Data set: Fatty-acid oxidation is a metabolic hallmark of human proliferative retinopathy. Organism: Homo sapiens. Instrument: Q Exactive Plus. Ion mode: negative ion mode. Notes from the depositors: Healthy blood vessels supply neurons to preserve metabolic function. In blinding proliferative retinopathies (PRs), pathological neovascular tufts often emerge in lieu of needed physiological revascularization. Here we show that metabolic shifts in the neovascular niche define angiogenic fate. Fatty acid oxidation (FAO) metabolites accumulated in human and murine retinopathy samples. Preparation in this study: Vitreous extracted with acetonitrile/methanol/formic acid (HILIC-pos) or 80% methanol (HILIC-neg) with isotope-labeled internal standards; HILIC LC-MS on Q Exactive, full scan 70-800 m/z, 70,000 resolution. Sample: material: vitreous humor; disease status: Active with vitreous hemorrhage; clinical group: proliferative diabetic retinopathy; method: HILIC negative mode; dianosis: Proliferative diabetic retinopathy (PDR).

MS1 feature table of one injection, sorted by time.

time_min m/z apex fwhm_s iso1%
5.58 141.011 3.2e5 11 -
5.58 175.035 1.6e5 13 -
5.58 76.970 1.1e6 2 -
5.59 175.051 1.4e5 6 -
5.59 119.017 3.5e5 3 -
5.60 71.014 3.1e5 2 -
5.60 127.001 7.1e5 4 -
5.61 76.970 9.8e5 1 -
5.61 108.996 1.2e6 4 -
5.61 105.019 1.0e6 6 -
5.62 274.105 3.0e5 5 26
5.62 141.012 2.3e5 7 -
5.63 129.019 5.9e5 3 -
5.63 71.014 3.0e5 3 -
5.64 178.051 1.6e5 4 -
5.65 105.019 1.0e6 2 -
5.66 76.970 1.3e6 3 -
5.66 254.961 4.7e5 184 -
5.66 99.006 1.5e6 6 -
5.66 127.001 7.3e5 6 -
5.66 119.017 4.3e5 14 -
5.67 76.970 1.1e6 2 -
5.67 129.019 5.5e5 4 -
5.67 125.024 3.8e5 15 -
5.67 71.014 2.9e5 4 -
5.67 157.994 1.4e5 38 -
5.67 175.051 1.5e5 11 -
5.69 173.046 8.4e5 66 -
5.69 175.025 8.1e5 4 -
5.69 143.035 1.5e5 45 -
5.70 115.004 1.6e5 3 -
5.70 156.997 1.7e5 17 -
5.70 85.029 1.5e5 1 -
5.71 99.006 1.3e6 3 -
5.71 105.019 1.0e6 4 -
5.71 90.986 1.7e5 32 -
5.71 108.996 1.1e6 2 -
5.71 175.052 1.4e5 1 -
5.72 101.024 6.2e5 5 -
5.73 76.970 1.3e6 3 -
5.74 108.996 1.3e6 2 -
5.74 99.006 1.3e6 3 -
5.75 105.019 9.4e5 3 -
5.75 177.040 7.6e5 26 10
5.75 127.001 6.9e5 5 -
5.75 135.030 5.2e5 3 -
5.78 76.970 1.2e6 2 -
5.78 108.996 1.2e6 3 -
5.78 113.023 6.1e5 2 -
5.78 142.020 1.5e6 4 -
5.78 141.012 2.5e5 6 -
5.79 71.014 2.4e5 5 -
5.81 96.976 7.4e5 1 -
5.81 135.030 5.7e5 13 -
5.81 175.035 1.4e5 11 -
5.81 105.019 1.1e6 7 -
5.81 175.025 6.9e5 20 -
5.81 101.024 6.3e5 19 -
5.81 129.019 5.7e5 2 -
5.81 115.040 2.2e5 24 -
5.81 103.040 2.1e5 91 -
5.81 158.989 1.9e5 37 -
5.81 115.004 1.5e5 2 -
5.81 158.912 3.0e5 41 -
5.82 108.996 1.2e6 3 -
5.83 99.006 1.2e6 2 -
5.83 76.970 1.3e6 4 -
5.84 129.019 4.8e5 2 -
5.84 142.020 1.5e6 10 -
5.85 119.017 3.5e5 1 -
5.85 71.014 2.6e5 4 -
5.85 141.011 2.3e5 8 -
5.86 108.996 1.1e6 2 -
5.88 127.001 6.0e5 4 -
5.88 108.996 1.3e6 7 -
5.89 230.013 4.4e5 7 -
5.89 129.019 4.9e5 3 -
5.90 105.019 1.2e6 7 5
5.91 99.006 1.2e6 2 -
5.91 125.024 3.4e5 12 -
5.92 129.019 4.2e5 1 -
5.94 119.017 4.2e5 8 -
5.94 71.014 2.4e5 2 -
5.95 99.006 1.1e6 1 -
5.96 129.019 4.7e5 3 -
5.96 212.066 3.3e5 17 -
5.98 145.014 1.7e5 17 -
5.99 99.006 1.1e6 5 -
5.99 155.947 3.6e5 65 -
5.99 141.011 2.1e5 11 -
5.99 175.036 1.7e5 17 -
5.99 71.014 2.5e5 4 -
5.99 142.020 1.3e6 4 -
5.99 129.019 4.7e5 4 -
6.00 108.996 1.1e6 2 -
6.00 127.001 4.9e5 8 -
6.01 115.004 1.5e5 1 -
6.02 105.019 1.0e6 2 -
6.02 212.086 3.7e5 86 -
6.03 108.996 1.2e6 1 -
6.03 113.022 5.3e5 1 -
6.04 99.006 1.1e6 2 -
6.05 108.996 1.1e6 2 -
6.05 129.019 4.4e5 3 -
6.05 141.011 2.0e5 6 -
6.05 270.935 1.6e5 63 -
6.06 115.004 1.6e5 1 -
6.06 105.019 1.1e6 4 -
6.08 71.014 1.7e5 1 -
6.08 142.020 1.2e6 8 2
6.08 113.022 5.5e5 6 -
6.09 416.270 2.5e5 128 27
6.09 155.947 3.7e5 9 -
6.11 129.019 4.2e5 2 5
6.11 172.950 1.5e5 13 -
6.11 71.014 2.1e5 3 -
6.12 175.050 1.7e5 7 -
6.12 105.019 1.1e6 5 -
6.12 212.066 3.4e5 12 -
6.12 141.012 2.1e5 4 -
6.13 135.030 5.0e5 33 -
6.13 129.019 4.3e5 2 -
6.13 459.312 1.9e5 116 -
6.15 108.996 1.2e6 12 -
6.15 76.970 1.4e6 4 -
6.16 260.998 1.8e5 5 -
6.16 599.381 1.5e5 95 -
6.16 239.017 1.7e6 5 -
6.16 120.013 3.5e5 5 -
6.16 241.012 1.7e5 5 -
6.17 175.051 1.6e5 7 -
6.17 76.970 1.4e6 2 -
6.17 87.009 1.4e6 2 -
6.18 175.035 1.4e5 3 -
6.20 71.014 2.0e5 4 -
6.20 99.006 9.4e5 3 -
6.20 129.019 4.2e5 4 -
6.20 141.011 1.8e5 6 -
6.20 175.036 1.5e5 7 -
6.22 87.009 1.3e6 2 -
6.22 99.006 9.9e5 2 -
6.23 119.017 4.3e5 30 -
6.23 463.307 1.4e5 74 -
6.24 87.009 1.3e6 1 -
6.24 449.292 2.7e5 129 -
6.24 115.004 1.6e5 3 -
6.24 105.019 1.1e6 5 -
6.25 129.019 4.5e5 4 -
6.25 71.014 1.8e5 3 -
6.26 87.009 1.2e6 3 -
6.27 108.996 1.0e6 1 -
6.27 212.065 3.4e5 71 -
6.27 141.011 1.7e5 9 -
6.27 175.036 1.6e5 6 -
6.27 172.950 1.5e5 15 -
6.27 90.986 1.8e5 17 -
6.29 99.006 9.2e5 4 -
6.29 365.223 2.3e5 122 -
6.29 172.964 1.5e5 37 -
6.29 105.019 1.1e6 2 -
6.29 158.989 1.6e5 23 -
6.30 71.014 2.0e5 3 -
6.30 127.001 4.2e5 42 -
6.30 115.004 1.4e5 2 -
6.31 212.067 3.2e5 69 -
6.32 105.019 1.2e6 4 -
6.32 87.009 1.1e6 3 -
6.32 175.036 1.6e5 7 -
6.32 129.019 4.6e5 3 -
6.33 76.970 1.5e6 13 -
6.33 175.051 1.6e5 22 -
6.34 175.036 1.6e5 7 -
6.34 172.951 1.5e5 5 -
6.34 115.004 1.5e5 2 -
6.35 108.996 1.2e6 3 -
6.35 99.006 9.2e5 2 -
6.35 129.019 4.6e5 2 -
6.35 71.014 1.9e5 4 -
6.37 433.297 1.1e6 153 -
6.37 87.009 1.0e6 3 -
6.37 435.276 1.5e5 53 16
6.37 115.004 1.4e5 3 -
6.37 476.339 1.4e5 73 -
6.38 99.006 8.7e5 3 2
6.40 71.014 1.9e5 1 -
6.40 108.996 1.2e6 2 -
6.40 105.019 1.1e6 3 -
6.40 142.020 1.0e6 4 -
6.40 141.012 1.6e5 7 -
6.41 155.947 4.1e5 18 -
6.41 132.996 2.0e5 105 -
6.41 115.004 1.5e5 1 -
6.42 142.021 9.5e5 1 -
6.42 129.019 5.2e5 2 -
6.42 434.300 2.8e5 137 -
6.42 175.035 1.8e5 9 -
6.42 494.320 1.6e5 3 -
6.42 172.950 1.4e5 4 -
6.44 554.372 1.9e5 180 -
6.44 108.996 1.2e6 5 -
6.47 129.019 5.5e5 2 -
6.47 493.318 4.7e5 134 -
6.47 194.046 3.5e5 7 -
6.47 71.014 1.9e5 5 -
6.47 141.012 1.7e5 7 -
6.47 172.950 1.6e5 6 -
6.48 142.021 6.9e5 2 -
6.48 90.986 1.5e5 18 -
6.48 87.009 7.5e5 1 -
6.48 443.110 4.1e5 8 -
6.49 76.970 1.5e6 5 -
6.49 129.019 5.5e5 3 -
6.49 408.284 2.3e5 138 -
6.49 291.102 1.6e5 140 -
6.50 87.009 7.8e5 2 -
6.50 71.014 1.8e5 5 -
6.52 108.996 1.1e6 6 -
6.52 175.036 1.5e5 5 -
6.53 296.038 1.8e5 6 -
6.54 99.006 7.8e5 5 -
6.54 115.004 1.8e5 8 -
6.55 142.021 7.6e5 1 -
6.57 99.006 6.9e5 2 -
6.58 71.014 1.9e5 4 -
6.58 175.051 1.6e5 13 -
6.59 390.255 3.2e5 138 -
6.59 115.004 1.8e5 1 -
6.60 172.950 1.5e5 7 -
6.60 76.970 1.6e6 4 -
6.60 108.996 1.1e6 3 -
6.61 129.019 5.5e5 4 -
6.61 116.929 4.5e5 46 -
6.62 175.035 1.6e5 7 -
6.62 172.950 1.6e5 6 -
6.63 76.970 1.7e6 7 -
6.63 116.929 4.1e5 2 -
6.63 141.011 1.3e5 8 -
6.63 105.019 1.2e6 28 -
6.63 194.906 4.3e5 70 -
6.63 115.004 2.4e5 2 -
6.65 142.021 6.4e5 1 -
6.65 115.004 2.0e5 2 -
6.66 240.001 2.1e5 4 -
6.67 99.006 6.9e5 6 -
6.67 129.019 6.0e5 3 8
6.67 71.014 2.3e5 4 -
6.67 467.302 1.9e5 130 -
6.69 108.996 1.2e6 8 -
6.69 514.303 3.4e5 105 -
6.69 172.951 1.7e5 6 -
6.70 90.986 1.6e5 61 -
6.71 364.239 2.5e5 146 -
6.72 115.004 2.7e5 4 -
6.72 175.036 1.7e5 13 -
6.72 175.051 1.7e5 11 -
6.73 116.929 4.3e5 34 -
6.75 108.996 1.1e6 4 -
6.75 199.969 7.9e5 5 5
6.75 220.065 1.7e5 116 -
6.75 147.030 1.6e5 3 -
6.76 129.019 4.8e5 4 -
6.76 115.004 3.3e5 2 -
6.76 451.307 1.4e5 13 15
6.78 119.017 4.3e5 23 -
6.78 71.014 2.4e5 8 -
6.79 87.009 4.8e5 17 -
6.79 172.950 1.8e5 10 -
6.79 175.036 1.6e5 6 -
6.80 635.360 1.3e5 35 -
6.81 115.004 3.8e5 2 -
6.83 175.051 1.6e5 6 -
6.84 108.996 1.1e6 6 -
6.84 175.035 1.6e5 6 -
6.86 71.014 2.4e5 1 -
6.87 115.004 4.5e5 4 -
6.90 115.004 5.6e5 2 -
6.91 105.019 1.1e6 10 -
6.91 172.950 1.8e5 6 -
6.93 214.082 1.8e5 13 -
6.94 172.951 1.7e5 6 -
6.94 119.017 3.7e5 4 -
6.94 130.087 1.5e5 51 -
6.95 115.004 8.7e5 3 -
6.95 175.050 1.5e5 20 -
6.96 188.057 5.8e5 5 10
6.96 205.072 3.5e5 9 -
6.96 129.019 3.0e5 2 -
6.96 189.077 1.7e5 8 -
6.99 115.004 8.7e5 2 -
6.99 172.951 1.9e5 7 -
7.01 187.061 2.2e5 8 -
7.01 172.966 2.1e5 47 -
7.01 108.996 1.1e6 9 -
7.03 142.021 5.5e5 1 -
7.03 145.051 3.7e5 2 -
7.04 173.046 3.4e5 9 -
7.04 175.061 2.1e5 4 -
7.04 243.160 1.9e5 8 -
7.04 76.970 1.6e6 7 -
7.04 119.017 4.0e5 7 -
7.04 172.951 2.0e5 6 -
7.04 114.020 1.9e5 6 -
7.04 175.035 1.6e5 14 -
7.05 130.051 5.3e5 5 -
7.05 145.051 5.3e5 1 -
7.06 88.040 2.0e5 5 -
7.07 173.082 3.0e5 7 -
7.07 187.098 5.2e5 7 -
7.07 95.980 3.9e5 109 -
7.07 172.950 1.9e5 5 -
7.07 214.081 1.8e5 9 -
7.08 147.030 2.6e5 2 -
7.09 145.051 1.0e6 6 -
7.09 99.045 4.1e5 6 5
7.09 159.066 3.4e5 8 14
7.09 175.061 2.9e5 8 -
7.09 172.964 1.9e5 4 -
7.09 129.019 3.5e5 8 -
7.09 191.056 2.8e5 11 8
7.11 76.970 1.6e6 1 -
7.11 117.019 5.4e5 5 -
7.11 75.009 3.2e5 12 -
7.11 172.950 2.2e5 10 -
7.11 175.035 1.7e5 8 -
7.12 108.996 1.1e6 7 -
7.13 157.051 2.1e5 5 -
7.14 115.004 1.3e6 10 -
7.14 87.045 3.3e5 7 -
7.14 152.986 1.8e5 6 -
7.14 254.020 1.4e5 6 -
7.15 105.019 1.0e6 2 -
7.15 142.021 5.9e5 2 -
7.15 142.999 2.7e5 2 -
7.16 129.019 6.0e5 4 -
7.16 172.952 1.9e5 3 -
7.17 177.040 1.0e6 107 10
7.17 512.331 4.0e5 151 -
7.17 76.970 1.7e6 8 -
7.17 105.019 1.2e6 7 -
7.18 73.029 1.1e6 2 -
7.18 142.999 2.8e5 6 -
7.18 118.023 7.3e5 2 -
7.18 425.292 3.6e5 220 -
7.19 131.035 1.5e6 2 -
7.19 108.996 1.1e6 5 -
7.19 212.089 1.4e5 16 -
7.22 99.009 1.5e6 5 5
7.22 130.087 1.4e5 80 -
7.24 142.020 5.8e5 2 -
7.25 172.966 2.1e5 7 -
7.25 113.024 1.5e5 30 -
7.25 134.018 6.7e5 2 -
7.25 205.035 3.7e5 6 -
7.25 117.015 1.7e5 2 -
7.26 486.316 1.5e5 189 -
7.26 172.952 1.4e5 2 -
7.27 134.018 9.3e5 1 -
7.27 108.996 9.9e5 1 -
7.28 112.040 5.1e5 2 -
7.28 175.050 1.6e5 11 -
7.28 71.014 5.2e5 31 -
7.29 112.040 8.1e5 1 -
7.29 172.950 1.9e5 6 -
7.29 72.993 1.4e5 5 -
7.30 105.019 1.1e6 3 -
7.30 129.019 4.6e5 4 -
7.30 133.018 1.6e5 4 -
7.32 112.040 9.6e5 4 -
7.32 108.996 9.5e5 1 -
7.32 209.030 4.8e5 5 10
7.32 129.056 1.3e5 13 -
7.33 108.996 1.0e6 8 -
7.33 476.339 1.4e5 20 -
7.33 190.018 2.3e5 5 -
7.33 117.019 1.6e6 1 -
7.33 212.065 3.2e5 8 -
7.33 172.951 2.5e5 8 -
7.34 142.020 6.2e5 16 -
7.34 142.999 2.3e5 2 -
7.34 485.313 6.0e5 255 -
7.34 115.040 2.4e5 11 -
7.35 143.035 1.9e5 8 -
7.35 357.062 4.3e5 7 -
7.35 172.965 2.2e5 22 -
7.35 214.081 2.1e5 3 -
7.36 119.017 4.3e5 25 -
7.37 115.004 1.5e6 8 -
7.37 142.999 2.6e5 2 -
7.38 105.019 1.1e6 6 -
7.38 212.086 3.0e5 144 -
7.39 103.004 4.7e5 6 -
7.39 150.013 1.4e5 5 -
7.40 173.082 1.9e5 6 -
7.40 172.951 2.3e5 6 -
7.40 85.029 1.9e5 15 -
7.41 511.328 1.5e6 270 -
7.41 133.014 1.1e6 2 -
7.41 214.081 1.7e5 7 -
7.41 351.094 1.6e5 15 -
7.42 87.045 9.4e5 2 -
